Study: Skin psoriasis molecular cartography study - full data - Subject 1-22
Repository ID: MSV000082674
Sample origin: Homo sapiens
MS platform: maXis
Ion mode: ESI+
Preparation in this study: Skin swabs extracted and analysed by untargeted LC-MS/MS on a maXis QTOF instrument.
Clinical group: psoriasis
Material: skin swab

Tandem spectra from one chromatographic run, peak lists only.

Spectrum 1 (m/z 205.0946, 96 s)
{"peak_mz": [140.9966, 146.0591, 165.0072, 169.0763, 170.0557, 176.0180, 188.0697, 188.9221, 189.0723, 189.1156, 200.9852, 205.0971],
 "rel": [0.027, 0.144, 0.039, 0.028, 0.039, 0.051, 1.000, 0.048, 0.087, 0.078, 0.043, 0.194]}

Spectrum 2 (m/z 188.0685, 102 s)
{"peak_mz": [118.0670, 130.0851, 131.9722, 142.0668, 144.0788, 146.0580, 147.9441, 153.9557, 181.9493, 188.0700],
 "rel": [0.253, 0.128, 0.181, 0.122, 0.142, 0.375, 0.108, 0.158, 0.167, 1.000]}

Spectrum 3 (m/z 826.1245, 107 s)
{"peak_mz": [188.0695, 189.0757, 205.0956, 211.0592, 351.9550, 440.6547, 540.0592, 559.0117, 562.9807, 622.0340, 623.0302, 647.8285, 675.8824, 747.0040],
 "rel": [0.350, 0.134, 1.000, 0.222, 0.298, 0.134, 0.119, 0.143, 0.146, 0.985, 0.334, 0.131, 0.125, 0.231]}

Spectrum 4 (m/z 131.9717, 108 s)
{"peak_mz": [114.0505],
 "rel": [1.000]}

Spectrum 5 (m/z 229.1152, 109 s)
{"peak_mz": [118.0906, 175.1081, 183.1133, 184.1155, 186.9571, 188.0799, 204.9627, 210.1570, 211.0993],
 "rel": [0.439, 0.271, 1.000, 0.163, 0.507, 0.312, 0.213, 0.177, 0.299]}

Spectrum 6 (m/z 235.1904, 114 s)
{"peak_mz": [86.0948, 189.1133, 190.1192, 197.0085, 211.9458, 219.1606],
 "rel": [1.000, 0.288, 0.223, 0.342, 0.174, 0.277]}

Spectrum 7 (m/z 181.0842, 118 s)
{"peak_mz": [124.0427, 130.9656, 135.0874, 140.9645, 141.9583, 152.9998, 159.9670],
 "rel": [0.648, 0.268, 0.852, 0.500, 0.546, 0.592, 1.000]}

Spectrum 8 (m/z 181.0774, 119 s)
{"peak_mz": [113.9632, 124.0532, 157.9758, 159.9677, 165.1133, 181.0773],
 "rel": [0.075, 0.117, 0.098, 0.131, 0.100, 1.000]}

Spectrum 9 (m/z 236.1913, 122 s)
{"peak_mz": [86.0949, 120.9838, 177.0532, 189.0401, 207.0511, 212.9719, 217.0394, 234.0551],
 "rel": [0.698, 0.639, 0.546, 0.639, 0.639, 1.000, 0.407, 0.570]}

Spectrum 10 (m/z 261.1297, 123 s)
{"peak_mz": [87.1068, 208.9758, 226.1472, 243.1550],
 "rel": [0.528, 0.774, 0.604, 1.000]}

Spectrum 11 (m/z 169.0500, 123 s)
{"peak_mz": [109.0280, 141.0558, 169.0516],
 "rel": [0.246, 0.225, 1.000]}

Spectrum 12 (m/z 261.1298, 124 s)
{"peak_mz": [173.1219, 176.1015, 200.9362],
 "rel": [0.927, 0.800, 1.000]}

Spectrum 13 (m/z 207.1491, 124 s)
{"peak_mz": [129.0722, 185.0028, 189.1154, 207.1471],
 "rel": [0.159, 0.198, 0.105, 1.000]}

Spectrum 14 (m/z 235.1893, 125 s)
{"peak_mz": [86.0973, 125.0334, 217.1130, 218.0405],
 "rel": [1.000, 0.244, 0.472, 0.227]}

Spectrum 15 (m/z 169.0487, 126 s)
{"peak_mz": [87.9637, 126.0304, 141.0539, 141.1498, 169.0469],
 "rel": [0.034, 0.145, 0.560, 0.057, 1.000]}

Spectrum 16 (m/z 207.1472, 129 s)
{"peak_mz": [143.9956, 160.1093, 184.9634, 189.1287, 207.1477],
 "rel": [0.104, 0.116, 0.209, 0.164, 1.000]}

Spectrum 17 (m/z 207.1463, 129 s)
{"peak_mz": [84.9560, 178.1163, 205.0224, 207.1502],
 "rel": [0.052, 0.078, 0.030, 1.000]}

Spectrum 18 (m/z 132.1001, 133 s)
{"peak_mz": [86.0938, 123.0943, 132.1015],
 "rel": [0.141, 0.027, 1.000]}

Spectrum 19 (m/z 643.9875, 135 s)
{"peak_mz": [223.1057, 235.1634, 344.1255, 359.0206, 368.8801, 393.9115, 446.0866, 450.3574, 530.9499, 542.8882, 582.0911, 618.2768, 630.8193],
 "rel": [0.686, 0.529, 1.000, 0.857, 0.786, 0.214, 0.414, 0.615, 1.000, 0.471, 0.829, 0.400, 0.757]}

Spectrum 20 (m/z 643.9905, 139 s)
{"peak_mz": [251.0712, 316.9436, 322.0880, 416.9130, 445.4057, 529.2576, 558.9200, 571.0153, 585.8416, 606.0739, 640.9653],
 "rel": [0.651, 0.857, 1.000, 0.540, 0.778, 0.318, 0.191, 0.572, 0.556, 0.667, 0.587]}

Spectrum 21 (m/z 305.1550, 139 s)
{"peak_mz": [114.0909, 137.0579, 214.9593, 240.8700, 303.0157, 303.0565, 305.1537],
 "rel": [0.049, 0.110, 0.037, 0.023, 0.013, 0.018, 1.000]}

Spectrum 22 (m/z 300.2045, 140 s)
{"peak_mz": [133.0853, 165.0244, 167.0708, 167.1036, 170.0677, 177.1129, 183.1788, 225.1310, 240.2441, 251.1307, 263.1735, 283.1793, 293.1508, 300.2013],
 "rel": [0.428, 0.146, 0.085, 0.059, 0.089, 0.076, 0.131, 0.144, 0.104, 0.085, 0.099, 1.000, 0.070, 0.167]}

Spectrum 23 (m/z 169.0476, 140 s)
{"peak_mz": [98.0320, 100.1102, 108.0172, 109.0307, 109.0592, 125.0543, 126.0341, 141.0531, 169.0495],
 "rel": [0.073, 0.085, 0.104, 0.201, 0.095, 0.056, 0.196, 0.235, 1.000]}

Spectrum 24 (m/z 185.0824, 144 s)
{"peak_mz": [107.0850, 113.9649, 153.0575, 169.0800, 170.0667, 179.9864, 180.0562, 181.0586, 181.1341, 181.9492, 183.0639, 185.0795],
 "rel": [0.181, 0.099, 0.264, 0.128, 0.160, 0.128, 0.197, 0.107, 0.184, 0.067, 0.123, 1.000]}

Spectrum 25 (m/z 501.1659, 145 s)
{"peak_mz": [177.0158, 183.0931, 187.0887, 203.9064, 352.6841, 476.8568, 487.1466, 487.4145, 501.1594],
 "rel": [0.113, 0.095, 0.077, 0.104, 0.052, 0.113, 0.215, 0.045, 1.000]}

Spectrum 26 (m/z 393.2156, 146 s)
{"peak_mz": [123.0429, 137.0640, 149.0246, 180.0886, 209.0983, 227.0659, 265.1317, 267.9332, 389.7837],
 "rel": [0.640, 1.000, 0.360, 0.493, 0.827, 0.800, 0.546, 0.573, 0.147]}

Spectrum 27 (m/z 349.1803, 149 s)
{"peak_mz": [173.1239, 185.0776, 186.0869, 211.9601, 247.1187, 261.9269, 282.0537, 305.0580, 312.1271, 343.0656],
 "rel": [0.123, 1.000, 0.215, 0.044, 0.203, 0.158, 0.199, 0.101, 0.149, 0.057]}

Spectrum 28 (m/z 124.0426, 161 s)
{"peak_mz": [102.0401, 124.0439],
 "rel": [1.000, 0.144]}

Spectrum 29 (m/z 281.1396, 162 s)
{"peak_mz": [118.0922, 132.1033, 149.0181, 150.0259, 196.1471, 222.0860, 240.9688, 249.1787, 252.1663, 265.1366, 277.1039, 279.1574],
 "rel": [0.754, 0.769, 1.000, 0.815, 0.800, 0.754, 0.554, 0.369, 0.185, 0.830, 0.692, 0.846]}

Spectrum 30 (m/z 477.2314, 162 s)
{"peak_mz": [147.0759, 150.0787, 158.9687, 169.0403, 185.0993, 229.1237, 240.1481, 261.1010, 265.0860, 266.1087, 301.1191, 357.0126, 451.1705, 477.2316],
 "rel": [0.106, 0.130, 0.132, 0.132, 0.076, 0.086, 0.084, 0.070, 0.074, 0.118, 0.100, 0.086, 0.100, 1.000]}

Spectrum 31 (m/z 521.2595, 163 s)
{"peak_mz": [209.1561, 264.0975, 275.0076, 278.1262, 330.0797, 334.1627, 361.9426, 467.1787, 479.1416, 500.1451, 521.2617],
 "rel": [0.102, 0.095, 0.141, 0.125, 0.105, 0.143, 0.073, 0.089, 0.082, 0.075, 1.000]}

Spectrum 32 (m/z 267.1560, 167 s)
{"peak_mz": [95.0877, 191.0661, 193.1290, 205.0325, 209.0697, 211.1064, 221.0855, 251.1822, 267.1591],
 "rel": [0.205, 0.179, 0.208, 0.147, 0.199, 0.183, 0.135, 0.054, 1.000]}

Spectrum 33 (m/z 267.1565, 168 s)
{"peak_mz": [99.0772, 109.1050, 139.0696, 171.1228, 182.1246, 207.0636, 209.0898, 231.1309, 249.1138, 265.1174],
 "rel": [0.232, 0.537, 0.439, 0.756, 0.463, 0.671, 0.524, 1.000, 0.683, 0.195]}

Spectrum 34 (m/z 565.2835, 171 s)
{"peak_mz": [201.0052, 219.0228, 267.1578, 285.1323, 350.1642, 353.2100, 359.0132, 443.1425, 454.9403, 467.1447, 486.0789, 563.1890, 563.2137, 565.2864],
 "rel": [0.097, 0.110, 0.116, 0.087, 0.087, 0.096, 0.087, 0.099, 0.110, 0.107, 0.090, 0.121, 0.088, 1.000]}

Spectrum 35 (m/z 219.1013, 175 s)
{"peak_mz": [124.0366, 128.0598, 159.0769, 170.0662, 174.0518, 174.0686, 189.0853, 191.0795, 197.0484, 201.0917, 214.9379, 219.0993],
 "rel": [0.143, 0.195, 0.208, 0.135, 0.090, 0.103, 0.316, 0.165, 0.040, 0.125, 0.128, 1.000]}

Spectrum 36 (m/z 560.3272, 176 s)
{"peak_mz": [89.0613, 90.0668, 99.0462, 133.0889, 181.0480, 195.1259, 219.0180, 371.1207, 499.9644, 516.1735, 543.3035, 544.3157, 545.3091, 560.3315],
 "rel": [0.112, 0.135, 0.120, 0.197, 0.401, 0.112, 0.120, 0.129, 0.116, 0.182, 0.772, 0.193, 0.367, 1.000]}

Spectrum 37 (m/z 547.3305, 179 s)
{"peak_mz": [89.0586, 133.0851, 175.9831, 177.1109, 178.1109, 202.9620, 263.1081, 265.1585, 309.1790, 403.0971, 424.4798, 460.2872, 503.2961, 547.3262],
 "rel": [0.379, 0.565, 0.132, 0.358, 0.148, 0.120, 0.134, 0.198, 0.139, 0.179, 0.214, 0.212, 0.167, 1.000]}

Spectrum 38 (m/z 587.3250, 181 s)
{"peak_mz": [133.0853, 155.0714, 199.0966, 232.0789, 268.9196, 274.1714, 287.1623, 305.1595, 327.1980, 458.1042, 569.1652, 569.3060, 585.2820, 587.3265],
 "rel": [0.256, 0.463, 0.240, 0.273, 0.236, 0.248, 0.459, 0.252, 0.281, 0.269, 0.264, 0.310, 0.512, 1.000]}

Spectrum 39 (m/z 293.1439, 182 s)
{"peak_mz": [124.0357, 133.0867, 163.1099, 175.1026, 189.0421, 207.0555, 224.0981, 233.0822, 252.1307, 269.0160, 269.9839, 270.9806, 279.0933, 293.1424],
 "rel": [0.509, 0.289, 0.295, 0.272, 0.254, 0.197, 0.399, 1.000, 0.272, 0.451, 0.225, 0.133, 0.318, 0.509]}

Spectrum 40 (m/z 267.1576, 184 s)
{"peak_mz": [109.1056, 127.0708, 139.0707, 143.0810, 159.0432, 187.0823, 189.0536, 204.0785, 231.1371, 249.1087, 249.1676, 250.1088, 251.1246, 267.1543],
 "rel": [0.020, 0.014, 0.020, 0.017, 0.024, 0.014, 0.019, 0.017, 0.019, 0.250, 0.029, 0.023, 0.022, 1.000]}

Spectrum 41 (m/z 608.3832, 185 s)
{"peak_mz": [131.0712, 133.0926, 177.1090, 178.1244, 271.1050, 277.1069, 283.1689, 354.9424, 588.3267, 591.3468, 592.3569, 593.3495, 606.2156, 608.3783],
 "rel": [0.085, 0.074, 0.068, 0.069, 0.078, 0.070, 0.093, 0.058, 0.066, 0.314, 0.130, 0.100, 0.074, 1.000]}

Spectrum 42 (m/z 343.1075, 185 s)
{"peak_mz": [159.0702, 167.1148, 181.0484, 181.0834, 185.1599, 186.0772, 199.0554, 217.0013, 239.1311, 255.0723, 280.0674, 280.1183, 325.0853, 326.0087],
 "rel": [0.109, 0.137, 1.000, 0.072, 0.091, 0.074, 0.120, 0.071, 0.091, 0.071, 0.071, 0.077, 0.083, 0.079]}

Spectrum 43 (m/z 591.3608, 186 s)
{"peak_mz": [89.0620, 133.0842, 177.1096, 219.1220, 292.0807, 319.9233, 323.1560, 355.2332, 371.2311, 415.2391, 417.9378, 441.2476, 443.1723, 591.3653],
 "rel": [0.284, 0.556, 0.752, 0.308, 0.136, 0.154, 0.157, 0.160, 0.148, 0.142, 0.133, 0.184, 0.260, 1.000]}

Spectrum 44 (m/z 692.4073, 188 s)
{"peak_mz": [87.0510, 89.0595, 125.0351, 161.1178, 173.0945, 291.1247, 349.0844, 363.1662, 397.8891, 429.2054, 435.2232, 622.0184, 675.3884, 692.4033],
 "rel": [0.087, 0.088, 0.130, 0.090, 0.097, 0.087, 0.147, 0.139, 0.087, 0.130, 0.097, 0.163, 0.276, 1.000]}

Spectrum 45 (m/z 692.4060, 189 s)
{"peak_mz": [89.0617, 111.0439, 125.0584, 155.0748, 177.1110, 178.1124, 239.1483, 261.1289, 301.1647, 331.1725, 390.0474, 675.3798, 676.3705, 692.4070],
 "rel": [0.115, 0.094, 0.094, 0.083, 0.127, 0.081, 0.064, 0.079, 0.065, 0.065, 0.070, 0.347, 0.074, 1.000]}

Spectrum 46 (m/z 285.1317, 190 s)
{"peak_mz": [97.0643, 119.0917, 177.1680, 220.0026, 237.0266, 266.1826, 283.1506, 285.1341],
 "rel": [0.029, 0.151, 0.123, 0.118, 0.070, 0.138, 0.079, 1.000]}

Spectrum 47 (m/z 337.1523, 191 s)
{"peak_mz": [89.0589, 101.0638, 133.0856, 135.0807, 135.1028, 157.0508, 166.0902, 177.1141, 183.0264, 223.1400, 230.0742, 247.0818, 277.0971, 321.1382],
 "rel": [0.346, 0.214, 0.265, 0.236, 1.000, 0.557, 0.220, 0.281, 0.265, 0.240, 0.236, 0.356, 0.214, 0.201]}

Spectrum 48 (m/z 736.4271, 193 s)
{"peak_mz": [86.0360, 117.0911, 177.1105, 205.1480, 225.0966, 257.9383, 312.1003, 369.1936, 381.1199, 522.5479, 523.1579, 719.4185, 720.4035, 736.4337],
 "rel": [0.185, 0.118, 0.151, 0.125, 0.123, 0.118, 0.094, 0.111, 0.130, 0.144, 0.096, 0.195, 0.111, 1.000]}

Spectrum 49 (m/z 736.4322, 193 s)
{"peak_mz": [89.0639, 99.0430, 177.1112, 221.1394, 268.8584, 285.1299, 394.2087, 631.1965, 676.3638, 692.7314, 719.3859, 719.4407, 720.4008, 736.4305],
 "rel": [0.063, 0.071, 0.084, 0.078, 0.055, 0.061, 0.074, 0.054, 0.055, 0.055, 0.182, 0.176, 0.074, 1.000]}

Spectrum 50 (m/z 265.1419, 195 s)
{"peak_mz": [153.0886, 161.0556, 165.0517, 173.0634, 177.0960, 179.1794, 203.0677, 205.0889, 207.0950, 217.0840, 235.0881, 235.1105, 236.0921, 265.1382],
 "rel": [0.116, 0.114, 0.108, 0.198, 0.149, 0.102, 0.108, 0.332, 0.096, 0.218, 0.102, 0.138, 0.104, 1.000]}

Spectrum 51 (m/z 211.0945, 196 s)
{"peak_mz": [83.0212, 108.0876, 118.0694, 125.9859, 149.0601, 176.1477, 192.0711, 193.0048, 211.0910],
 "rel": [0.091, 0.104, 0.081, 0.104, 0.086, 0.096, 0.034, 0.081, 1.000]}

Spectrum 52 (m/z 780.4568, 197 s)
{"peak_mz": [111.0430, 125.0589, 133.0853, 165.1137, 175.1025, 177.1147, 183.0963, 401.1158, 424.0499, 591.1561, 693.9957, 763.4277, 764.4493, 780.4515],
 "rel": [0.125, 0.132, 0.152, 0.125, 0.137, 0.132, 0.132, 0.245, 0.188, 0.130, 0.205, 0.171, 0.154, 1.000]}

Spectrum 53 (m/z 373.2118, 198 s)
{"peak_mz": [89.0575, 94.0807, 109.0973, 133.0874, 134.0901, 137.0965, 162.0611, 175.1481, 177.1133, 181.0492, 193.1569, 210.1488, 211.1682, 227.9286],
 "rel": [0.443, 0.173, 0.193, 0.534, 0.183, 0.163, 0.168, 0.252, 0.547, 0.163, 0.280, 0.171, 1.000, 0.160]}

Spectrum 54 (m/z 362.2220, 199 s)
{"peak_mz": [87.0465, 89.0611, 133.0866, 162.0669, 177.1096, 181.0559, 221.1308, 223.1567, 257.1781, 265.1649, 283.1678, 285.1848, 304.9843, 325.2047],
 "rel": [0.216, 0.522, 1.000, 0.160, 0.496, 0.189, 0.172, 0.120, 0.157, 0.120, 0.195, 0.143, 0.152, 0.152]}

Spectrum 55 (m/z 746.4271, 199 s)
{"peak_mz": [133.0920, 250.9228, 283.1460, 302.0679, 307.1521, 334.9111, 370.0702, 509.0839, 535.0818, 621.9814, 644.0098, 668.8376, 689.4469, 743.4420],
 "rel": [0.973, 0.521, 0.480, 0.534, 0.534, 0.562, 0.439, 0.425, 0.356, 0.493, 1.000, 0.425, 0.630, 0.480]}

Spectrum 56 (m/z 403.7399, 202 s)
{"peak_mz": [89.0550, 133.0835, 165.0965, 175.0914, 177.0524, 179.0600, 205.0130, 238.9357, 240.1188, 265.1653, 362.8669, 367.2239, 377.0306, 395.2202],
 "rel": [0.295, 1.000, 0.260, 0.244, 0.287, 0.209, 0.291, 0.244, 0.248, 0.224, 0.240, 0.280, 0.201, 0.323]}

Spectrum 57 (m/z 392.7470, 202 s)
{"peak_mz": [89.0611, 133.0869, 149.0234, 153.0472, 166.0907, 168.1047, 177.1127, 178.1322, 206.0817, 221.1470, 283.1827, 322.9604, 368.0652, 391.1944],
 "rel": [0.179, 1.000, 0.278, 0.148, 0.223, 0.251, 0.388, 0.230, 0.265, 0.213, 0.220, 0.158, 0.230, 0.220]}

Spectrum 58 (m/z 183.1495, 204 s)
{"peak_mz": [97.9682, 141.9574, 156.1345, 157.1379, 159.9688, 160.9717, 161.0982, 161.9699, 177.9795, 183.1510],
 "rel": [0.068, 0.051, 0.245, 0.146, 0.281, 0.123, 0.062, 0.110, 0.072, 1.000]}

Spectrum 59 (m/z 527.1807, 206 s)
{"peak_mz": [180.8295, 181.0498, 182.0516, 183.0556, 185.0814, 193.0550, 199.0589, 287.1342, 295.1551, 319.1052, 325.0916, 343.0979, 344.1077, 345.1098],
 "rel": [0.045, 1.000, 0.082, 0.085, 0.319, 0.037, 0.135, 0.031, 0.035, 0.030, 0.091, 0.141, 0.080, 0.034]}

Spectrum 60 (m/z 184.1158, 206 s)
{"peak_mz": [81.0695, 143.0836, 148.9771, 149.0976, 154.9117, 156.1342, 159.9703, 160.9667, 161.1012, 162.1026, 163.1152, 179.1141, 181.1060, 184.1122],
 "rel": [0.115, 0.113, 0.139, 0.076, 0.098, 0.072, 0.133, 0.111, 0.469, 0.109, 0.113, 0.205, 0.135, 1.000]}
